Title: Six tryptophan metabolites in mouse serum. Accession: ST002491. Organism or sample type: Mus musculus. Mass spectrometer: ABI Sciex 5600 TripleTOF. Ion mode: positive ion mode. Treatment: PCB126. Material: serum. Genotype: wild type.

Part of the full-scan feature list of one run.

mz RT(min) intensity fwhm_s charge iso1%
153.052 4.67 2.0e2 33 - -
324.239 4.67 2.0e2 36 - -
56.964 4.67 1.9e2 67 - -
79.021 4.67 1.9e2 105 - -
89.507 4.67 1.8e2 45 - -
683.421 4.67 1.7e2 14 - -
56.942 4.67 1.3e2 17 - -
201.076 4.67 1.2e2 12 - -
308.964 4.71 9.3e2 10 - -
257.981 4.71 7.2e2 10 - -
325.092 4.71 4.9e2 21 - -
134.060 4.71 4.6e2 10 - -
132.044 4.71 3.6e2 12 - -
277.013 4.71 2.7e2 17 - -
318.040 4.71 1.6e2 10 - -
314.170 4.71 1.6e2 14 - -
469.325 4.75 2.1e2 12 - -
149.023 4.75 1.9e2 83 - -
545.331 4.75 1.3e2 17 - -
482.337 4.75 1.3e2 14 - -
333.223 4.75 1.2e2 14 - -
130.159 4.79 6.1e2 10 - -
310.230 4.79 2.3e2 69 - -
377.146 4.83 1.5e3 10 - -
583.369 4.83 2.9e2 50 - -
382.281 4.83 2.5e2 36 - -
352.240 4.83 2.4e2 31 - -
498.327 4.83 2.0e2 31 - -
161.097 4.83 1.8e2 24 - -
299.184 4.83 1.4e2 69 - -
53.844 4.83 9.8e1 29 - -
247.173 4.87 6.9e2 19 - -
115.076 4.87 6.7e2 10 - -
677.406 4.87 6.2e2 12 - -
344.180 4.87 5.7e2 17 - -
697.473 4.87 5.3e2 19 - -
184.064 4.87 5.0e2 14 - -
437.275 4.87 4.6e2 26 - -
539.378 4.87 3.7e2 38 - -
476.292 4.87 3.2e2 43 - -
